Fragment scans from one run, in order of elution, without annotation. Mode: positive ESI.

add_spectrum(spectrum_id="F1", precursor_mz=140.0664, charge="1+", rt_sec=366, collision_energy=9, peak_list=[
    (138.088, 13),
    (140.066, 999)
])

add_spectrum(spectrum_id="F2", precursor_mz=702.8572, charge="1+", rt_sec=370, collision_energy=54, peak_list=[
    (113.106, 95),
    (115.083, 62),
    (130.132, 43),
    (141.073, 43),
    (143.079, 40),
    (143.115, 41),
    (158.962, 999),
    (221.018, 41),
    (226.948, 442),
    (291.067, 70)
])

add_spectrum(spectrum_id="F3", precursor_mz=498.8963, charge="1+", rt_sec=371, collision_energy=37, peak_list=[
    (113.105, 120),
    (125.104, 79),
    (127.087, 77),
    (158.962, 999),
    (164.918, 158),
    (226.946, 100),
    (238.106, 84),
    (266.102, 84),
    (291.068, 340),
    (489.272, 84)
])

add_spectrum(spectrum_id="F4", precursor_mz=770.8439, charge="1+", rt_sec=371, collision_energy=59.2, peak_list=[
    (113.106, 76),
    (115.085, 40),
    (158.962, 999),
    (184.141, 69),
    (216.918, 35),
    (226.949, 394),
    (232.906, 42),
    (291.066, 72),
    (760.485, 34),
    (761.477, 55)
])

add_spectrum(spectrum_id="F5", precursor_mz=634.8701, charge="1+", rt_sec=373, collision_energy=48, peak_list=[
    (113.106, 140),
    (115.084, 60),
    (125.104, 53),
    (131.135, 46),
    (158.962, 999),
    (164.992, 57),
    (226.949, 158),
    (291.068, 900),
    (292.072, 112),
    (619.431, 52)
])

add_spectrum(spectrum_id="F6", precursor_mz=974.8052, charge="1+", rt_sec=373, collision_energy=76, peak_list=[
    (115.084, 51),
    (146.977, 43),
    (158.962, 999),
    (210.047, 57),
    (226.948, 910),
    (227.952, 64),
    (291.069, 328),
    (292.074, 60),
    (294.934, 46),
    (405.248, 38)
])

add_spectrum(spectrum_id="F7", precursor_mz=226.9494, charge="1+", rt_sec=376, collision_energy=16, peak_list=[
    (130.132, 104),
    (158.962, 93),
    (164.929, 126),
    (166.079, 228),
    (170.956, 72),
    (176.063, 999),
    (177.062, 87),
    (186.121, 78),
    (221.023, 92),
    (224.182, 87)
])

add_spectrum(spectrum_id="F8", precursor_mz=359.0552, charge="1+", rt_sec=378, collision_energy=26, peak_list=[
    (112.110, 176),
    (113.105, 106),
    (115.084, 93),
    (117.013, 106),
    (158.962, 172),
    (164.919, 106),
    (291.069, 999),
    (292.073, 111),
    (296.328, 231),
    (354.254, 244)
])

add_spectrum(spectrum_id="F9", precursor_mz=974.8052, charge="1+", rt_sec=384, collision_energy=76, peak_list=[
    (113.106, 48),
    (158.962, 923),
    (159.965, 51),
    (164.919, 70),
    (176.063, 43),
    (226.949, 999),
    (232.906, 111),
    (238.112, 37),
    (300.893, 50),
    (368.879, 44)
])

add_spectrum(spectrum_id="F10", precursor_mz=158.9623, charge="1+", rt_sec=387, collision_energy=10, peak_list=[
    (111.041, 477),
    (112.044, 233),
    (112.072, 112),
    (114.100, 210),
    (116.045, 999),
    (118.062, 193),
    (126.123, 131),
    (140.117, 140),
    (154.160, 126),
    (157.144, 811)
])

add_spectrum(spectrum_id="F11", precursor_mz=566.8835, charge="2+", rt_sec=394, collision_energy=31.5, peak_list=[
    (113.106, 222),
    (130.132, 234),
    (143.080, 221),
    (158.962, 813),
    (226.949, 999),
    (560.314, 209),
    (561.264, 246),
    (562.332, 266),
    (563.363, 536),
    (576.312, 226)
])

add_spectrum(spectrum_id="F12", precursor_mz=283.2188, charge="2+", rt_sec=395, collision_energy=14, peak_list=[
    (100.074, 194),
    (113.106, 129),
    (149.016, 109),
    (158.962, 215),
    (160.032, 119),
    (173.126, 131),
    (277.117, 117),
    (279.134, 999),
    (280.136, 153),
    (283.219, 497)
])

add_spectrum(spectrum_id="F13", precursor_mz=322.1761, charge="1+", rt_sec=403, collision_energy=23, peak_list=[
    (113.106, 154),
    (115.085, 70),
    (217.047, 67),
    (238.107, 109),
    (265.117, 73),
    (279.134, 82),
    (302.147, 260),
    (319.126, 94),
    (320.159, 999),
    (322.176, 401)
])

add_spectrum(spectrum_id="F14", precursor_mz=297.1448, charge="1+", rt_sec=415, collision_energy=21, peak_list=[
    (128.106, 141),
    (132.100, 214),
    (143.056, 95),
    (144.100, 106),
    (161.067, 166),
    (212.126, 241),
    (230.136, 999),
    (231.140, 128),
    (258.131, 517),
    (276.141, 298)
])

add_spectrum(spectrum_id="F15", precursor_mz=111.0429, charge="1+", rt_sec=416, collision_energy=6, peak_list=[
    (102.036, 8),
    (103.036, 19),
    (103.058, 25),
    (107.084, 9),
    (108.081, 13),
    (109.075, 14),
    (109.097, 17),
    (111.043, 999)
])

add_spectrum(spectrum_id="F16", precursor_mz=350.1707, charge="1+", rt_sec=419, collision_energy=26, peak_list=[
    (115.085, 142),
    (116.051, 175),
    (135.010, 200),
    (143.080, 133),
    (162.111, 225),
    (238.108, 262),
    (265.119, 430),
    (266.104, 193),
    (279.134, 346),
    (350.169, 999)
])

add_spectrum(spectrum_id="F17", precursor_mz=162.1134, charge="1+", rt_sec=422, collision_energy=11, peak_list=[
    (102.091, 58),
    (103.038, 267),
    (103.076, 9),
    (103.093, 12),
    (104.041, 8),
    (116.070, 7),
    (160.132, 10),
    (162.112, 999)
])

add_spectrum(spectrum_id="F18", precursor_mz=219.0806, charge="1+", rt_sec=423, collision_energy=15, peak_list=[
    (114.053, 115),
    (114.090, 32),
    (124.075, 168),
    (142.084, 999),
    (143.087, 71),
    (159.049, 43),
    (170.079, 62),
    (177.059, 44),
    (217.167, 110),
    (219.081, 49)
])

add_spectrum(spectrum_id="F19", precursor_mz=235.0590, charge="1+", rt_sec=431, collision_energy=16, peak_list=[
    (100.074, 47),
    (114.052, 45),
    (124.083, 48),
    (126.088, 27),
    (132.064, 30),
    (142.085, 331),
    (187.142, 27),
    (229.152, 999),
    (230.155, 173),
    (235.058, 266)
])

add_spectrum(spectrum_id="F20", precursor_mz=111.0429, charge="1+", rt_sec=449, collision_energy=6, peak_list=[
    (107.058, 10),
    (108.081, 15),
    (109.075, 45),
    (111.042, 999)
])

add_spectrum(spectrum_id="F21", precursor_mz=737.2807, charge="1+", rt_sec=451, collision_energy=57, peak_list=[
    (131.116, 24),
    (157.130, 16),
    (174.016, 13),
    (239.104, 406),
    (240.107, 50),
    (241.102, 22),
    (261.086, 999),
    (261.172, 17),
    (262.087, 64),
    (263.081, 55)
])

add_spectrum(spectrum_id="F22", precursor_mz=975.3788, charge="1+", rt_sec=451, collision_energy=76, peak_list=[
    (131.116, 14),
    (239.104, 296),
    (240.106, 22),
    (261.086, 999),
    (261.145, 27),
    (261.172, 20),
    (262.089, 112),
    (263.083, 47)
])

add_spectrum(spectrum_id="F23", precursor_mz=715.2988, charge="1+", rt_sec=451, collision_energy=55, peak_list=[
    (131.116, 47),
    (239.104, 999),
    (239.187, 13),
    (240.106, 75),
    (241.102, 34)
])

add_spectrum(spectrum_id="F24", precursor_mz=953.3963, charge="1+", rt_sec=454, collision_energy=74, peak_list=[
    (131.116, 21),
    (239.104, 999),
    (240.106, 101),
    (241.100, 46)
])

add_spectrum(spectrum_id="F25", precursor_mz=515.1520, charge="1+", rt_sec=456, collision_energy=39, peak_list=[
    (157.132, 41),
    (158.134, 45),
    (239.103, 66),
    (247.090, 140),
    (261.085, 999),
    (262.088, 690),
    (263.080, 384),
    (264.084, 49),
    (277.051, 241),
    (283.067, 68)
])

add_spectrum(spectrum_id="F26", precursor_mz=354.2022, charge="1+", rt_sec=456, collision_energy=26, peak_list=[
    (113.106, 142),
    (116.105, 373),
    (128.068, 79),
    (239.104, 999),
    (240.109, 112),
    (265.117, 50),
    (266.098, 59),
    (279.135, 149),
    (308.155, 65),
    (350.166, 64)
])

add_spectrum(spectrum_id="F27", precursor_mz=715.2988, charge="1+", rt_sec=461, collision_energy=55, peak_list=[
    (131.116, 38),
    (239.105, 999),
    (239.161, 22),
    (240.107, 87),
    (241.101, 53)
])

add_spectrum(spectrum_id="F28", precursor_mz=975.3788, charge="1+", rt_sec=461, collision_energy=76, peak_list=[
    (131.116, 33),
    (239.105, 699),
    (240.106, 77),
    (241.101, 36),
    (261.087, 999),
    (261.147, 17),
    (261.171, 11),
    (262.089, 73),
    (263.084, 41)
])

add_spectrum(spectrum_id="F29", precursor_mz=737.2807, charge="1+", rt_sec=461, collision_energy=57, peak_list=[
    (131.116, 55),
    (157.133, 11),
    (239.104, 855),
    (240.106, 110),
    (241.102, 62),
    (242.102, 10),
    (261.086, 999),
    (262.087, 84),
    (263.082, 40),
    (499.170, 10)
])

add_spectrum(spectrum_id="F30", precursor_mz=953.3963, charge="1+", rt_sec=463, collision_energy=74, peak_list=[
    (131.116, 43),
    (239.104, 999),
    (239.162, 10),
    (240.106, 94),
    (241.101, 33)
])

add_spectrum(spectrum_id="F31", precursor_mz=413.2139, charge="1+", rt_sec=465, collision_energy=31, peak_list=[
    (113.069, 47),
    (116.069, 211),
    (130.096, 110),
    (141.100, 44),
    (158.090, 124),
    (159.074, 121),
    (175.117, 999),
    (176.120, 80),
    (239.103, 204),
    (261.074, 60)
])

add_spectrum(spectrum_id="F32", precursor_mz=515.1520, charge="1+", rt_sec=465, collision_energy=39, peak_list=[
    (157.132, 53),
    (158.134, 33),
    (239.104, 41),
    (247.090, 74),
    (261.085, 999),
    (262.087, 563),
    (263.079, 425),
    (264.079, 46),
    (277.051, 234),
    (283.067, 156)
])

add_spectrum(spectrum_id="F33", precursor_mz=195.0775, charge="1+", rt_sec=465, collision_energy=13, peak_list=[
    (111.092, 32),
    (113.106, 46),
    (130.087, 27),
    (135.041, 32),
    (144.110, 30),
    (152.036, 194),
    (188.140, 19),
    (192.054, 322),
    (193.059, 28),
    (195.077, 999)
])

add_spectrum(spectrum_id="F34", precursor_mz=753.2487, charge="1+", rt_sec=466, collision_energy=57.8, peak_list=[
    (157.132, 14),
    (261.086, 999),
    (262.088, 90),
    (263.082, 39),
    (277.052, 21),
    (283.067, 48)
])

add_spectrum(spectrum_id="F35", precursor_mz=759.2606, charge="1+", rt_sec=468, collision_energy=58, peak_list=[
    (157.132, 25),
    (261.086, 999),
    (262.088, 102),
    (263.082, 46),
    (277.051, 24),
    (283.067, 139),
    (284.069, 14),
    (515.147, 10)
])

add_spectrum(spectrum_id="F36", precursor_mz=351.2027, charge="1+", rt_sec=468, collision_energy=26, peak_list=[
    (100.074, 77),
    (112.099, 112),
    (113.106, 115),
    (116.106, 402),
    (157.132, 999),
    (158.135, 104),
    (221.093, 659),
    (239.103, 786),
    (283.066, 86),
    (351.202, 395)
])

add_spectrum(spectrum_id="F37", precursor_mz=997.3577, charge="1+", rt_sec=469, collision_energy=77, peak_list=[
    (261.086, 999),
    (262.089, 84),
    (263.082, 39),
    (283.067, 105),
    (284.070, 11)
])

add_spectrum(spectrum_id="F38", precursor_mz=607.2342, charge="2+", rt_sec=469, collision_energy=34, peak_list=[
    (239.103, 999),
    (240.107, 87),
    (241.103, 59),
    (261.084, 340),
    (283.066, 214),
    (351.203, 146),
    (373.182, 88),
    (499.169, 355),
    (500.170, 101),
    (501.166, 78)
])

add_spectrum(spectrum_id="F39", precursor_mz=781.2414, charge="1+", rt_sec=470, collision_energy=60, peak_list=[
    (261.084, 221),
    (262.083, 28),
    (277.051, 22),
    (283.067, 999),
    (284.070, 85),
    (285.063, 59),
    (391.042, 31),
    (407.019, 45),
    (521.149, 27),
    (537.128, 22)
])

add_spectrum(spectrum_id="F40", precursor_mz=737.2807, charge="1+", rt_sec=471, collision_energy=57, peak_list=[
    (157.131, 15),
    (239.104, 119),
    (240.107, 12),
    (261.086, 999),
    (261.171, 19),
    (262.088, 96),
    (263.082, 42),
    (283.065, 23)
])

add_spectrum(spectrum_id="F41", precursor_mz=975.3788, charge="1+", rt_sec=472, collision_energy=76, peak_list=[
    (239.103, 160),
    (240.106, 19),
    (261.085, 999),
    (262.087, 82),
    (263.082, 40),
    (264.083, 12),
    (277.048, 11),
    (283.066, 135),
    (285.066, 11),
    (543.137, 15)
])

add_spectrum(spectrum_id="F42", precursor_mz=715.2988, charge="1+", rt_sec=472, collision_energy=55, peak_list=[
    (112.099, 14),
    (131.115, 38),
    (157.093, 11),
    (239.104, 999),
    (240.107, 113),
    (241.103, 56),
    (261.084, 44),
    (262.077, 11),
    (283.067, 80)
])

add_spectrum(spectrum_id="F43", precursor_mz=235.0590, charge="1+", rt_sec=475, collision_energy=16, peak_list=[
    (112.098, 149),
    (128.093, 84),
    (131.117, 999),
    (132.119, 59),
    (143.116, 85),
    (152.036, 213),
    (164.036, 29),
    (192.054, 59),
    (195.078, 27),
    (221.093, 46)
])

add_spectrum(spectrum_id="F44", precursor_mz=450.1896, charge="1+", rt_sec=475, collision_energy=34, peak_list=[
    (115.085, 199),
    (121.030, 101),
    (155.080, 116),
    (169.095, 91),
    (176.072, 553),
    (202.086, 118),
    (212.092, 464),
    (239.104, 999),
    (261.075, 161),
    (283.067, 175)
])

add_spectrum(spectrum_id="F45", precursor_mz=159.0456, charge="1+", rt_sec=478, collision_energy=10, peak_list=[
    (103.020, 36),
    (103.037, 36),
    (110.070, 999),
    (111.073, 58),
    (112.076, 33),
    (116.999, 53),
    (124.086, 55),
    (156.074, 236),
    (157.131, 32),
    (159.046, 208)
])

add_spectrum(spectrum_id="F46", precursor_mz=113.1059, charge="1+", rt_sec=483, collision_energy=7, peak_list=[
    (103.054, 16),
    (110.070, 999),
    (111.044, 260),
    (111.073, 54),
    (113.106, 376)
])

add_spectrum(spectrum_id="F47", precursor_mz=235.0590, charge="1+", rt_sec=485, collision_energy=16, peak_list=[
    (112.098, 217),
    (128.093, 83),
    (131.117, 999),
    (132.119, 56),
    (143.116, 103),
    (152.036, 275),
    (164.035, 47),
    (192.054, 85),
    (221.094, 49),
    (235.058, 47)
])

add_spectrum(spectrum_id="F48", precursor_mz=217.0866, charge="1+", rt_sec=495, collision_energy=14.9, peak_list=[
    (115.020, 52),
    (116.999, 159),
    (130.047, 57),
    (131.014, 134),
    (135.009, 64),
    (141.035, 63),
    (159.046, 999),
    (160.047, 128),
    (176.072, 199),
    (202.069, 79)
])

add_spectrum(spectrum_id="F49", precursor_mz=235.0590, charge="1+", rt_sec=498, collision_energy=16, peak_list=[
    (112.098, 161),
    (128.093, 121),
    (131.116, 999),
    (132.119, 77),
    (143.116, 94),
    (152.036, 244),
    (164.036, 50),
    (192.054, 71),
    (221.092, 57),
    (235.057, 77)
])

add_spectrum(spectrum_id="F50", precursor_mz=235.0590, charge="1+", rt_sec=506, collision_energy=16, peak_list=[
    (112.098, 166),
    (128.093, 60),
    (131.116, 999),
    (132.120, 72),
    (143.116, 71),
    (152.036, 278),
    (159.046, 68),
    (192.054, 67),
    (221.092, 46),
    (235.057, 104)
])

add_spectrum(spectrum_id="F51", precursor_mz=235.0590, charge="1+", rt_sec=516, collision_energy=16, peak_list=[
    (112.098, 167),
    (128.092, 140),
    (131.116, 999),
    (132.119, 59),
    (143.115, 102),
    (152.036, 255),
    (159.045, 159),
    (192.057, 56),
    (221.091, 71),
    (235.058, 184)
])

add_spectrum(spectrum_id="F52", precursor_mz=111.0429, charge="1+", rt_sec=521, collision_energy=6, peak_list=[
    (103.020, 19),
    (103.053, 59),
    (105.000, 8),
    (108.049, 10),
    (108.078, 42),
    (109.024, 10),
    (109.040, 7),
    (109.060, 30),
    (109.074, 64),
    (111.044, 999)
])

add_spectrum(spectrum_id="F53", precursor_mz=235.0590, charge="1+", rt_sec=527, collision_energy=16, peak_list=[
    (100.074, 82),
    (112.098, 277),
    (113.103, 56),
    (128.093, 111),
    (131.116, 999),
    (132.119, 75),
    (143.116, 70),
    (152.036, 246),
    (159.046, 95),
    (235.059, 223)
])

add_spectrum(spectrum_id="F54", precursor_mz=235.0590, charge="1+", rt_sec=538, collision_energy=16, peak_list=[
    (112.096, 91),
    (120.010, 58),
    (128.093, 52),
    (131.116, 999),
    (135.010, 55),
    (143.116, 143),
    (152.035, 273),
    (159.046, 76),
    (192.055, 67),
    (235.059, 374)
])

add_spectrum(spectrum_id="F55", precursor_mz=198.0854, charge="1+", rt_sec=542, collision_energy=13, peak_list=[
    (101.015, 220),
    (103.019, 133),
    (116.999, 260),
    (131.014, 195),
    (135.009, 529),
    (149.024, 140),
    (159.045, 999),
    (160.046, 177),
    (161.043, 90),
    (194.114, 97)
])

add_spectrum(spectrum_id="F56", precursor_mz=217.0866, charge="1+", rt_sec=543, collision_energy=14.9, peak_list=[
    (115.019, 60),
    (116.998, 160),
    (131.014, 141),
    (135.009, 59),
    (141.034, 38),
    (159.045, 999),
    (160.047, 87),
    (176.072, 116),
    (202.104, 39),
    (212.092, 38)
])

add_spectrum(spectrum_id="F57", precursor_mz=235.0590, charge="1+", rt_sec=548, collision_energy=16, peak_list=[
    (112.098, 76),
    (120.010, 216),
    (131.116, 999),
    (132.118, 84),
    (143.116, 65),
    (151.983, 97),
    (152.035, 86),
    (159.044, 111),
    (192.053, 83),
    (235.058, 422)
])

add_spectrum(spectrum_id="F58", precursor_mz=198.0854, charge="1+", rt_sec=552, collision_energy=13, peak_list=[
    (103.019, 126),
    (116.998, 160),
    (131.013, 190),
    (135.009, 513),
    (141.034, 115),
    (149.024, 103),
    (154.096, 97),
    (159.045, 999),
    (160.047, 122),
    (176.071, 73)
])

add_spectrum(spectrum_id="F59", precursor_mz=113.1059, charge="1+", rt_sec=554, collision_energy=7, peak_list=[
    (101.004, 18),
    (103.018, 8),
    (103.053, 11),
    (104.999, 14),
    (110.070, 497),
    (111.043, 582),
    (111.073, 54),
    (113.106, 999)
])

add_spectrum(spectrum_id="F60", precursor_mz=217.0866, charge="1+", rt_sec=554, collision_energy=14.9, peak_list=[
    (103.019, 78),
    (115.018, 45),
    (116.999, 157),
    (131.014, 145),
    (135.008, 30),
    (141.035, 51),
    (159.045, 999),
    (160.048, 92),
    (176.072, 106),
    (212.093, 49)
])

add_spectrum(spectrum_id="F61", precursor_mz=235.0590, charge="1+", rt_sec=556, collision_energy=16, peak_list=[
    (112.098, 332),
    (120.011, 169),
    (131.116, 999),
    (135.008, 214),
    (141.134, 143),
    (151.980, 156),
    (152.036, 219),
    (159.045, 486),
    (171.057, 147),
    (235.058, 807)
])

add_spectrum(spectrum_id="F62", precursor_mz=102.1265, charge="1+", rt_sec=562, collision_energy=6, peak_list=[
    (100.039, 17),
    (100.074, 5),
    (100.084, 25),
    (102.126, 999)
])

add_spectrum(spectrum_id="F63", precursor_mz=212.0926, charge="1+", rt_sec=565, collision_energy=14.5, peak_list=[
    (115.019, 87),
    (116.998, 187),
    (121.029, 67),
    (129.034, 45),
    (131.014, 104),
    (141.034, 57),
    (158.063, 54),
    (159.045, 999),
    (160.049, 96),
    (176.072, 206)
])

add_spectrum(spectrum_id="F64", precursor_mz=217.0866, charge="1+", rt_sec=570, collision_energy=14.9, peak_list=[
    (103.019, 55),
    (115.019, 49),
    (116.998, 144),
    (131.014, 134),
    (141.034, 50),
    (159.045, 999),
    (160.048, 73),
    (161.043, 39),
    (176.072, 102),
    (212.092, 44)
])

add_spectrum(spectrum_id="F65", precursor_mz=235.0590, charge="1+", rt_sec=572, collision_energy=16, peak_list=[
    (112.100, 153),
    (113.105, 109),
    (116.998, 254),
    (131.116, 643),
    (152.035, 283),
    (159.045, 552),
    (160.048, 102),
    (166.964, 107),
    (177.053, 96),
    (235.057, 999)
])

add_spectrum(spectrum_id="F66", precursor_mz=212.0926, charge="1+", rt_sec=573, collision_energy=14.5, peak_list=[
    (103.019, 43),
    (115.020, 43),
    (116.998, 121),
    (131.014, 119),
    (149.024, 47),
    (158.061, 45),
    (159.045, 999),
    (160.046, 115),
    (176.072, 159),
    (212.091, 60)
])

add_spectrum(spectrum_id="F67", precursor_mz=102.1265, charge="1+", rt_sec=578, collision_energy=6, peak_list=[
    (100.038, 12),
    (100.074, 43),
    (100.110, 28),
    (102.126, 999)
])

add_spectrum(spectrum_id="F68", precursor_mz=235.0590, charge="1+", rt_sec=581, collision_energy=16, peak_list=[
    (100.074, 123),
    (105.000, 191),
    (130.061, 138),
    (131.117, 999),
    (135.008, 301),
    (152.036, 393),
    (159.046, 478),
    (160.049, 246),
    (176.034, 143),
    (235.058, 811)
])

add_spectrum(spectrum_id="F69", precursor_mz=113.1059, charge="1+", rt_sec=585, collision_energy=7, peak_list=[
    (100.992, 27),
    (101.077, 11),
    (102.091, 9),
    (103.019, 16),
    (107.059, 23),
    (109.071, 16),
    (110.069, 316),
    (111.043, 901),
    (111.078, 54),
    (113.106, 999)
])

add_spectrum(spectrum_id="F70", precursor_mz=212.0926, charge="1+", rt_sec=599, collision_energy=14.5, peak_list=[
    (103.019, 81),
    (115.019, 81),
    (116.998, 165),
    (131.014, 201),
    (141.034, 48),
    (158.061, 38),
    (159.045, 999),
    (160.049, 111),
    (176.072, 113),
    (212.093, 77)
])

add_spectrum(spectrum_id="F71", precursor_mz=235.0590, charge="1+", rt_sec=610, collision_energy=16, peak_list=[
    (102.091, 127),
    (112.098, 154),
    (131.116, 999),
    (132.119, 167),
    (135.009, 283),
    (143.116, 116),
    (152.035, 161),
    (159.045, 708),
    (160.049, 167),
    (235.059, 732)
])

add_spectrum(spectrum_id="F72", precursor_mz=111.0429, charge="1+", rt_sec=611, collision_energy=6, peak_list=[
    (103.053, 12),
    (104.056, 16),
    (105.066, 7),
    (107.072, 11),
    (108.041, 15),
    (108.087, 16),
    (109.009, 19),
    (109.029, 16),
    (109.075, 19),
    (111.042, 999)
])

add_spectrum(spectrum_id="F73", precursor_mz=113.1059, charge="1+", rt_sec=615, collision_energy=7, peak_list=[
    (102.034, 22),
    (103.053, 14),
    (105.068, 18),
    (106.978, 18),
    (107.084, 13),
    (110.070, 257),
    (110.096, 26),
    (111.042, 958),
    (111.078, 35),
    (113.106, 999)
])

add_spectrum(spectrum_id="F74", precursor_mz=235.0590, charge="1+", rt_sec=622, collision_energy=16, peak_list=[
    (112.098, 138),
    (116.997, 128),
    (128.092, 108),
    (131.116, 999),
    (135.009, 323),
    (152.036, 305),
    (157.072, 119),
    (159.046, 444),
    (192.055, 126),
    (235.059, 885)
])

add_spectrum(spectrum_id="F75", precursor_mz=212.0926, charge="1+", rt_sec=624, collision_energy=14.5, peak_list=[
    (115.018, 72),
    (116.998, 127),
    (131.013, 144),
    (135.008, 49),
    (149.024, 45),
    (159.045, 999),
    (160.046, 97),
    (161.043, 46),
    (176.072, 160),
    (212.092, 99)
])

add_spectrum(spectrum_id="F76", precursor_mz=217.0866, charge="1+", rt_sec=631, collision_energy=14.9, peak_list=[
    (103.019, 61),
    (115.019, 74),
    (116.998, 197),
    (129.035, 50),
    (131.014, 114),
    (141.035, 58),
    (159.045, 999),
    (160.047, 146),
    (161.043, 42),
    (176.072, 134)
])

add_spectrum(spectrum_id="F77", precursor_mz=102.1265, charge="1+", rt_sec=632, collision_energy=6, peak_list=[
    (100.019, 12),
    (100.079, 57),
    (100.110, 48),
    (102.126, 999)
])

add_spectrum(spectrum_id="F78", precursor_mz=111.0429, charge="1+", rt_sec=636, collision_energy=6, peak_list=[
    (101.003, 6),
    (102.053, 7),
    (103.054, 8),
    (104.069, 13),
    (104.997, 14),
    (106.047, 11),
    (107.016, 10),
    (108.077, 17),
    (109.075, 10),
    (111.043, 999)
])

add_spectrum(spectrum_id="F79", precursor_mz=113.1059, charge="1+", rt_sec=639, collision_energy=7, peak_list=[
    (102.055, 16),
    (103.022, 14),
    (110.034, 14),
    (110.057, 24),
    (110.070, 108),
    (110.095, 41),
    (110.954, 17),
    (111.042, 711),
    (111.081, 42),
    (113.106, 999)
])

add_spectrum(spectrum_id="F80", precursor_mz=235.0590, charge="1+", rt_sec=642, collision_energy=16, peak_list=[
    (102.090, 132),
    (112.097, 142),
    (126.049, 116),
    (131.116, 999),
    (132.971, 105),
    (135.010, 271),
    (152.036, 301),
    (159.045, 399),
    (160.045, 136),
    (235.058, 860)
])

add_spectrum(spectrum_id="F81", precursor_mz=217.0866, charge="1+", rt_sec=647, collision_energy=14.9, peak_list=[
    (103.019, 69),
    (113.004, 53),
    (115.019, 48),
    (116.999, 165),
    (129.035, 36),
    (131.014, 130),
    (135.008, 46),
    (159.045, 999),
    (160.047, 119),
    (176.072, 138)
])

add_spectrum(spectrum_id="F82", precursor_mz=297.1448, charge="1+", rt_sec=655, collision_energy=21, peak_list=[
    (113.069, 853),
    (127.084, 814),
    (135.009, 878),
    (160.130, 942),
    (176.070, 919),
    (223.974, 999),
    (259.109, 845),
    (261.124, 806),
    (280.117, 999),
    (291.135, 907)
])

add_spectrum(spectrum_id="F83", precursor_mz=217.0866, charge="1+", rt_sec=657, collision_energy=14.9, peak_list=[
    (103.019, 54),
    (115.019, 49),
    (116.999, 143),
    (129.035, 53),
    (131.014, 126),
    (141.035, 36),
    (159.046, 999),
    (160.047, 98),
    (176.072, 119),
    (212.093, 46)
])

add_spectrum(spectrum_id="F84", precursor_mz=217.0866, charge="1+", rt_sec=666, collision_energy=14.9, peak_list=[
    (103.020, 55),
    (115.019, 65),
    (116.998, 148),
    (131.014, 161),
    (135.009, 51),
    (141.034, 61),
    (159.046, 999),
    (160.046, 97),
    (176.072, 204),
    (212.092, 68)
])

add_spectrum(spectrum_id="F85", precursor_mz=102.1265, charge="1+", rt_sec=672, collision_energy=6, peak_list=[
    (100.076, 61),
    (100.110, 21),
    (102.126, 999)
])

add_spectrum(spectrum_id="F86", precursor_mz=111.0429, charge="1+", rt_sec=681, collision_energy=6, peak_list=[
    (102.035, 5),
    (102.055, 11),
    (103.064, 10),
    (106.049, 12),
    (106.064, 6),
    (107.072, 14),
    (107.084, 10),
    (108.079, 11),
    (109.053, 10),
    (111.043, 999)
])

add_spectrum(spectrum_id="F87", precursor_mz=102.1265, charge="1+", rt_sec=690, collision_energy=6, peak_list=[
    (100.021, 18),
    (100.081, 49),
    (100.110, 20),
    (102.126, 999)
])

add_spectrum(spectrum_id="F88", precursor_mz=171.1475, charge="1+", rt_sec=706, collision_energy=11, peak_list=[
    (111.043, 146),
    (112.074, 602),
    (116.998, 96),
    (119.014, 89),
    (129.101, 98),
    (135.009, 400),
    (158.061, 999),
    (159.045, 482),
    (161.043, 72),
    (171.147, 405)
])

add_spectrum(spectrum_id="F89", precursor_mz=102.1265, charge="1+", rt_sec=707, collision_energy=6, peak_list=[
    (100.021, 6),
    (100.039, 9),
    (100.081, 81),
    (100.111, 33),
    (102.126, 999)
])

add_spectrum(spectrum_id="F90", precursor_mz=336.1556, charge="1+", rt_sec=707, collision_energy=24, peak_list=[
    (100.074, 308),
    (127.084, 226),
    (143.080, 251),
    (202.086, 174),
    (238.107, 204),
    (265.118, 999),
    (266.103, 178),
    (332.160, 242),
    (334.176, 733),
    (336.153, 824)
])

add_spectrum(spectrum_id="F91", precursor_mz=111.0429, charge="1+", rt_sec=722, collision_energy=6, peak_list=[
    (103.052, 15),
    (107.062, 9),
    (108.001, 6),
    (108.078, 7),
    (109.083, 10),
    (109.097, 10),
    (111.043, 999)
])

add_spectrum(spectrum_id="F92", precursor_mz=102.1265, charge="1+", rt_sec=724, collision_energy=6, peak_list=[
    (100.019, 31),
    (100.037, 33),
    (100.048, 15),
    (100.081, 63),
    (100.109, 13),
    (102.126, 999)
])

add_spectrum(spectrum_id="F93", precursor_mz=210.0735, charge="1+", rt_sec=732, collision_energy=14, peak_list=[
    (103.019, 315),
    (114.053, 155),
    (121.029, 188),
    (123.009, 122),
    (131.014, 181),
    (158.061, 177),
    (159.045, 999),
    (160.054, 153),
    (176.072, 934),
    (210.073, 481)
])

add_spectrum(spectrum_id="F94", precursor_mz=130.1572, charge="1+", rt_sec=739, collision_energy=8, peak_list=[
    (101.001, 35),
    (101.107, 32),
    (104.999, 35),
    (107.013, 76),
    (112.075, 86),
    (113.005, 52),
    (119.014, 29),
    (121.039, 268),
    (126.050, 34),
    (130.157, 999)
])

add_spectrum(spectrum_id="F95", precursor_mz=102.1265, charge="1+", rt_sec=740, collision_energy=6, peak_list=[
    (100.038, 15),
    (100.074, 99),
    (100.081, 68),
    (100.112, 6),
    (102.126, 999)
])

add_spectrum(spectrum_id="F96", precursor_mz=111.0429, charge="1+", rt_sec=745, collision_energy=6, peak_list=[
    (100.112, 11),
    (107.084, 12),
    (108.066, 20),
    (108.080, 20),
    (109.010, 17),
    (109.100, 7),
    (111.043, 999)
])

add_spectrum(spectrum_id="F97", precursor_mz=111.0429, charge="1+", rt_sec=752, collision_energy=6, peak_list=[
    (102.035, 7),
    (102.052, 21),
    (103.975, 5),
    (105.068, 8),
    (109.075, 46),
    (111.042, 999)
])

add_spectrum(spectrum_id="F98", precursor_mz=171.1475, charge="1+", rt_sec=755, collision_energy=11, peak_list=[
    (103.019, 72),
    (111.043, 179),
    (112.074, 440),
    (116.999, 74),
    (126.053, 73),
    (130.048, 69),
    (135.009, 285),
    (158.061, 999),
    (159.046, 384),
    (171.147, 362)
])

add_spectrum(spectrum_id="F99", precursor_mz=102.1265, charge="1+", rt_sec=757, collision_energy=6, peak_list=[
    (100.018, 5),
    (100.081, 168),
    (100.110, 12),
    (102.126, 999)
])

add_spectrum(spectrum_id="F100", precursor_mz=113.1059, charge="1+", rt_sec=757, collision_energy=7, peak_list=[
    (100.082, 13),
    (102.052, 16),
    (108.041, 14),
    (109.043, 14),
    (110.034, 33),
    (110.060, 34),
    (110.070, 59),
    (111.042, 999),
    (111.087, 35),
    (113.106, 738)
])

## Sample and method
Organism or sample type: Homo sapiens
Instrument: Agilent 6550 QTOF
Material: follicular fluid
Method: HILIC positive mode
This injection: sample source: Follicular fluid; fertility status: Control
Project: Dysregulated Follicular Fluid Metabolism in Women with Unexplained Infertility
